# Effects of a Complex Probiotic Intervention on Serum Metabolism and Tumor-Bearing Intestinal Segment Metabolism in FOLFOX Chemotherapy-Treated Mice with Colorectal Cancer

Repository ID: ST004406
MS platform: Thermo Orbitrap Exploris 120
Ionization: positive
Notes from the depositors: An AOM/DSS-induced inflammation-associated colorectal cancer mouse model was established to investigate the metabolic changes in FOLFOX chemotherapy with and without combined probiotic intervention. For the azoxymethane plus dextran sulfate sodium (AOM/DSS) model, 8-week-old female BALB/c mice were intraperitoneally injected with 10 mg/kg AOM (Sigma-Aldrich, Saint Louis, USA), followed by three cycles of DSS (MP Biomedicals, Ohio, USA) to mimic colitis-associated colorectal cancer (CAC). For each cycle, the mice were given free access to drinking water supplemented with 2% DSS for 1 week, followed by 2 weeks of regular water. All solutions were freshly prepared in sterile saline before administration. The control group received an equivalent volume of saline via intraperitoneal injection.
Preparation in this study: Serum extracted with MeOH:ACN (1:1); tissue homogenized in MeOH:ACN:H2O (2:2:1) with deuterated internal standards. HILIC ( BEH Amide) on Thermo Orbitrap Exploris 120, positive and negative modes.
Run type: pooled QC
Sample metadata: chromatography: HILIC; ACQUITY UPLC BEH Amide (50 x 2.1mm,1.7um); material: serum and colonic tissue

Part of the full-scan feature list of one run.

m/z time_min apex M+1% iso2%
247.201 2.66 2.3e6 13 -
230.242 2.66 1.6e6 10 -
104.111 2.66 1.3e6 - -
244.222 2.66 1.2e6 11 -
261.181 2.66 1.1e6 - -
130.086 2.66 1.1e6 - -
216.054 2.66 8.7e5 - -
119.084 2.66 6.8e5 - -
104.100 2.66 5.1e5 - -
222.183 2.66 4.1e5 - -
209.092 2.66 3.7e5 - -
104.115 2.66 3.3e5 - -
202.107 2.66 2.6e5 - -
459.251 2.66 1.7e5 32 -
236.162 2.66 1.7e5 24 -
331.203 2.66 9.8e4 - -
192.065 2.66 9.4e4 - -
1056.297 2.66 8.5e4 - -
264.082 2.66 7.0e4 - -
266.204 2.67 1.1e6 11 -
283.163 2.67 5.9e5 - -
338.150 2.67 3.9e5 18 -
145.105 2.67 3.0e5 - -
282.178 2.67 2.1e5 - -
200.077 2.67 2.1e5 - -
202.155 2.67 1.9e5 - -
182.058 2.67 1.2e5 - -
165.099 2.67 1.2e5 - -
282.222 2.67 7.8e4 - -
120.081 2.68 1.5e6 - -
247.176 2.68 3.4e5 13 -
149.125 2.68 1.3e5 - -
141.005 2.68 1.1e5 - -
476.277 2.68 9.2e4 - -
234.127 2.68 9.1e4 - -
307.122 2.68 9.0e4 - -
292.198 2.69 2.9e5 - -
417.240 2.69 1.9e5 28 -
435.251 2.69 1.6e5 - -
452.277 2.69 1.5e5 - -
457.233 2.69 7.2e4 - -
202.118 2.71 1.1e6 8 -
176.139 2.71 6.6e5 7 -
244.177 2.71 2.4e5 - -
194.139 2.71 2.2e5 - -
273.135 2.71 7.0e4 - -
105.111 2.72 3.5e6 - -
119.090 2.72 2.1e6 - -
183.062 2.72 3.7e5 - -
213.063 2.72 2.1e5 - -
199.999 2.72 1.9e5 - -
158.129 2.72 1.8e5 - -
158.081 2.72 1.6e5 - -
199.101 2.72 1.6e5 - -
229.037 2.72 1.4e5 - -
221.018 2.72 1.4e5 - -
182.075 2.72 1.1e5 - -
279.134 2.72 1.1e5 - -
566.345 2.72 1.0e5 - -
205.044 2.72 9.4e4 - -
159.113 2.72 8.5e4 - -
107.967 2.72 7.6e4 - -
178.086 2.73 1.4e6 11 -
230.070 2.73 5.3e5 11 -
342.170 2.73 3.5e5 - -
223.084 2.73 2.8e5 - -
214.092 2.73 2.3e5 - -
116.107 2.73 2.1e5 - -
124.024 2.73 2.0e5 - -
276.048 2.73 1.9e5 - -
301.143 2.73 1.7e5 - -
252.102 2.73 1.7e5 - -
176.066 2.73 1.6e5 - -
271.097 2.73 1.6e5 - -
85.076 2.73 1.4e5 - -
252.052 2.73 1.3e5 - -
288.181 2.73 1.2e5 - -
80.049 2.73 1.2e5 - -
200.997 2.73 1.2e5 - -
236.074 2.73 9.9e4 - -
416.261 2.73 9.2e4 - -
250.038 2.73 8.4e4 - -
131.081 2.73 7.7e4 - -
229.086 2.73 7.4e4 - -
382.179 2.73 6.8e4 - -
130.086 2.74 2.2e6 7 19
181.028 2.74 1.1e6 8 -
165.051 2.74 8.2e5 10 -
152.071 2.74 8.0e5 - -
394.115 2.74 4.7e5 - -
108.056 2.74 3.9e5 - -
223.108 2.74 2.8e5 - -
454.316 2.74 2.4e5 - -
193.097 2.74 1.6e5 - -
260.053 2.74 1.6e5 - -
353.088 2.74 1.3e5 - -
158.972 2.74 1.2e5 - -
87.093 2.74 1.0e5 - -
172.097 2.74 9.9e4 - -
170.129 2.74 9.0e4 - -
228.010 2.74 9.0e4 - -
243.053 2.74 7.4e4 - -
433.032 2.74 7.3e4 - -
140.002 2.75 2.5e6 - -
150.112 2.75 1.5e6 - -
117.048 2.75 8.5e5 - -
158.012 2.75 6.9e5 - -
411.050 2.75 4.9e5 - -
427.024 2.75 3.9e5 - -
113.071 2.75 3.4e5 - -
142.035 2.75 3.0e5 - -
243.984 2.75 1.7e5 - -
323.000 2.75 1.7e5 - -
186.112 2.75 1.6e5 - -
152.079 2.75 1.1e5 - -
449.006 2.75 1.1e5 - -
610.054 2.75 1.1e5 - -
187.047 2.75 7.8e4 - -
104.992 2.75 7.3e4 - -
276.180 2.76 2.3e6 14 -
111.055 2.76 2.0e6 5 -
72.081 2.76 1.1e6 - -
74.096 2.76 9.2e5 - -
89.071 2.76 7.5e5 - -
70.065 2.76 7.4e5 - -
177.134 2.76 6.2e5 - -
83.060 2.76 5.5e5 - -
231.134 2.76 4.7e5 - -
393.118 2.76 4.1e5 - -
199.001 2.76 3.2e5 - -
533.152 2.76 3.0e5 - -
349.073 2.76 2.8e5 - -
365.047 2.76 2.4e5 - -
176.071 2.76 2.3e5 - -
517.174 2.76 2.1e5 - -
332.134 2.76 1.7e5 - -
163.050 2.76 1.5e5 - -
189.135 2.76 1.4e5 - -
192.113 2.76 1.4e5 - -
128.082 2.76 1.3e5 - -
169.076 2.76 1.3e5 - -
81.045 2.76 1.1e5 - -
144.113 2.76 1.0e5 - -
206.150 2.76 1.0e5 - -
126.066 2.76 9.6e4 - -
139.123 2.76 7.2e4 - -
220.108 2.78 2.4e6 12 -
196.023 2.78 1.9e6 - -
191.081 2.78 1.6e6 10 -
253.116 2.78 1.5e6 - -
233.063 2.78 1.4e6 9 -
191.105 2.78 7.4e5 - -
161.071 2.78 6.9e5 - -
203.081 2.78 6.7e5 13 -
221.042 2.78 5.7e5 - -
269.090 2.78 5.7e5 - -
260.074 2.78 4.4e5 19 45
98.975 2.78 4.3e5 - -
86.060 2.78 3.8e5 - -
165.066 2.78 3.3e5 - -
302.160 2.78 3.0e5 - -
174.079 2.78 2.9e5 - -
97.076 2.78 2.7e5 - -
237.098 2.78 2.5e5 - -
112.062 2.78 2.5e5 - -
98.071 2.78 2.4e5 - -
249.037 2.78 2.0e5 - -
146.081 2.78 2.0e5 - -
150.078 2.78 2.0e5 - -
175.086 2.78 1.9e5 - -
145.076 2.78 1.6e5 - -
172.063 2.78 1.5e5 - -
126.990 2.78 1.3e5 - -
162.055 2.78 1.2e5 - -
304.061 2.78 1.2e5 - -
174.055 2.78 1.2e5 - -
280.070 2.78 1.2e5 - -
198.124 2.78 1.0e5 - -
261.040 2.78 8.6e4 - -
183.088 2.78 8.3e4 - -
185.071 2.78 8.2e4 - -
206.093 2.78 8.0e4 - -
75.055 2.78 7.7e4 - -
166.097 2.78 7.7e4 - -
429.210 2.78 7.1e4 - -
230.139 2.79 3.3e6 13 -
180.049 2.79 2.4e6 4 -
246.095 2.79 9.3e5 - -
359.125 2.79 6.5e5 - -
244.079 2.79 4.1e5 - -
386.124 2.79 2.2e5 - -
288.087 2.79 2.0e5 - -
302.064 2.79 2.0e5 - -
114.055 2.79 1.8e5 - -
379.064 2.79 1.7e5 - -
110.071 2.79 1.6e5 - -
245.066 2.79 1.5e5 - -
264.096 2.79 1.5e5 - -
198.021 2.79 1.4e5 - -
197.104 2.79 1.3e5 - -
457.162 2.79 1.3e5 - -
107.049 2.79 1.2e5 - -
97.040 2.79 1.2e5 - -
85.027 2.79 1.1e5 - -
287.092 2.79 1.0e5 - -
292.127 2.79 9.8e4 - -
487.034 2.79 9.7e4 - -
291.033 2.79 9.6e4 - -
284.029 2.79 9.6e4 - -
99.055 2.79 9.0e4 - -
289.072 2.79 8.9e4 - -
307.044 2.79 8.1e4 - -
424.048 2.79 7.8e4 - -
100.112 2.79 7.5e4 - -
404.118 2.79 6.7e4 - -
473.135 2.79 6.6e4 - -
158.067 2.80 2.6e6 - -
582.121 2.80 2.2e6 19 -
279.039 2.80 1.5e6 14 -
430.316 2.80 1.3e6 - -
239.100 2.80 1.2e6 - -
390.106 2.80 1.2e6 - -
140.068 2.80 1.0e6 - -
224.113 2.80 8.6e5 - -
566.143 2.80 8.2e5 34 -
267.095 2.80 7.8e5 - -
85.028 2.80 4.4e5 - -
116.047 2.80 4.3e5 - -
156.042 2.80 4.1e5 - -
255.074 2.80 3.6e5 - -
184.003 2.80 3.4e5 - -
402.057 2.80 3.3e5 - -
219.136 2.80 3.3e5 - -
363.090 2.80 3.2e5 - -
206.102 2.80 2.7e5 - -
115.061 2.80 2.2e5 - -
159.065 2.80 2.0e5 - -
265.592 2.80 1.8e5 - -
300.024 2.80 1.7e5 - -
386.146 2.80 1.6e5 - -
307.062 2.80 1.5e5 - -
330.098 2.80 1.4e5 - -
98.035 2.80 1.4e5 - -
266.173 2.80 1.3e5 - -
342.035 2.80 1.3e5 - -
142.977 2.80 1.1e5 - -
315.087 2.80 1.1e5 - -
347.150 2.80 8.5e4 - -
477.213 2.80 8.0e4 - -
124.050 2.80 7.7e4 - -
303.088 2.80 7.5e4 - -
200.044 2.81 2.2e6 14 -
282.013 2.81 1.4e6 - -
383.116 2.81 1.3e6 13 -
462.077 2.81 1.3e6 14 -
435.058 2.81 1.1e6 - -
323.040 2.81 9.2e5 - -
220.557 2.81 8.5e5 - -
263.061 2.81 7.3e5 - -
392.106 2.81 6.2e5 21 -
278.574 2.81 5.9e5 - -
282.087 2.81 4.5e5 - -
266.036 2.81 4.2e5 - -
437.055 2.81 3.5e5 - -
151.039 2.81 3.3e5 - -
459.103 2.81 3.3e5 - -
419.081 2.81 3.1e5 - -
399.080 2.81 2.9e5 - -
348.078 2.81 2.6e5 - -
191.039 2.81 2.1e5 - -
219.019 2.81 2.1e5 - -
364.055 2.81 2.1e5 - -
158.996 2.81 2.0e5 - -
307.026 2.81 1.9e5 - -
587.131 2.81 1.9e5 - -
400.569 2.81 1.8e5 - -
294.068 2.81 1.6e5 - -
339.060 2.81 1.4e5 - -
143.019 2.81 1.3e5 - -
296.021 2.81 1.3e5 - -
301.061 2.81 1.2e5 - -
184.046 2.81 1.1e5 - -
178.071 2.81 8.4e4 - -
145.050 2.81 8.1e4 - -
245.150 2.82 5.3e5 - -
286.090 2.82 3.5e5 - -
117.102 2.82 2.9e5 - -
229.155 2.82 1.3e5 - -
171.113 2.82 1.1e5 - -
177.007 2.82 7.1e4 - -
277.089 2.83 2.0e6 - -
278.077 2.83 1.1e6 - -
552.330 2.83 8.4e5 - -
274.570 2.83 7.7e5 - -
263.074 2.83 6.7e5 - -
111.016 2.83 5.2e5 - -
212.114 2.83 3.6e5 - -
574.314 2.83 3.3e5 - -
241.104 2.83 1.8e5 - -
286.108 2.83 1.7e5 - -
413.084 2.83 9.7e4 - -
429.058 2.83 9.6e4 - -
221.064 2.83 9.1e4 - -
360.127 2.83 9.0e4 - -
265.116 2.83 8.7e4 - -
104.053 2.84 2.4e6 5 5
344.032 2.84 1.7e6 - -
259.115 2.84 1.6e6 - -
328.055 2.84 6.7e5 - -
293.064 2.84 5.6e5 - -
541.817 2.84 5.3e5 - -
524.096 2.84 5.0e5 51 -
275.089 2.84 4.7e5 - -
102.055 2.84 3.8e5 - -
294.050 2.84 3.1e5 - -
103.087 2.84 3.1e5 - -
319.103 2.84 2.6e5 - -
348.135 2.84 2.1e5 - -
202.069 2.84 1.3e5 - -
386.288 2.84 1.1e5 - -
87.026 2.84 1.0e5 - -
309.042 2.84 9.8e4 - -
250.178 2.84 8.1e4 - -
148.097 2.86 1.7e6 - -
256.094 2.86 6.4e5 14 -
102.037 2.86 5.2e5 - -
346.223 2.86 3.8e5 - -
148.043 2.86 3.6e5 - -
116.082 2.86 2.2e5 - -
115.087 2.86 2.2e5 - -
161.128 2.86 2.1e5 - -
264.061 2.86 2.1e5 - -
183.113 2.86 1.1e5 - -
176.116 2.86 8.0e4 - -
221.092 2.87 1.5e6 12 -
239.100 2.87 1.2e6 - -
246.134 2.87 1.0e6 - -
114.066 2.87 5.6e5 - -
255.074 2.87 5.3e5 - -
283.069 2.87 3.7e5 - -
217.118 2.87 3.5e5 - -
144.982 2.87 3.4e5 - -
184.073 2.87 3.2e5 - -
249.085 2.87 2.7e5 - -
297.121 2.87 2.5e5 - -
84.044 2.87 1.8e5 - -
169.061 2.87 1.6e5 - -
265.059 2.87 1.5e5 - -
146.980 2.87 1.5e5 - -
138.041 2.87 1.5e5 - -
112.050 2.87 1.3e5 - -
188.082 2.87 1.3e5 - -
87.055 2.87 1.0e5 - -
170.092 2.87 9.4e4 - -
376.051 2.88 3.6e6 - -
876.110 2.88 3.0e6 30 31
108.011 2.88 2.0e6 - -
1018.151 2.88 1.3e6 - -
89.035 2.88 1.3e6 - -
127.021 2.88 1.1e6 - -
648.063 2.88 1.1e6 35 18
539.022 2.88 1.0e6 - -
156.077 2.88 8.9e5 - -
688.588 2.88 7.6e5 56 -
768.122 2.88 7.5e5 60 -
697.102 2.88 7.1e5 59 -
656.049 2.88 5.7e5 65 -
781.063 2.88 4.3e5 74 -
699.577 2.88 3.7e5 44 -
518.093 2.88 3.7e5 - -
832.578 2.88 3.4e5 73 -
400.030 2.88 3.0e5 - -
835.582 2.88 2.9e5 67 -
895.084 2.88 2.8e5 54 -
824.592 2.88 2.7e5 64 -
541.018 2.88 2.6e5 - -
237.087 2.88 2.3e5 - -
700.576 2.88 2.3e5 - -
887.097 2.88 2.1e5 75 -
781.563 2.88 2.0e5 - -
1021.094 2.88 1.9e5 - -
758.570 2.88 1.9e5 - -
648.563 2.88 1.9e5 - -
74.060 2.88 1.8e5 - -
223.006 2.88 1.8e5 - -
242.079 2.88 1.7e5 - -
234.087 2.88 1.7e5 - -
130.050 2.88 1.7e5 - -
189.018 2.88 1.6e5 - -
150.065 2.88 1.5e5 - -
950.605 2.88 1.5e5 - -
969.583 2.88 1.5e5 - -
833.074 2.88 1.4e5 - -
246.022 2.88 1.4e5 - -
1012.114 2.88 1.3e5 - -
825.092 2.88 1.2e5 142 -
1032.090 2.88 1.1e5 - -
90.055 2.88 1.1e5 - -
92.016 2.88 9.3e4 - -
523.049 2.89 2.9e6 15 16
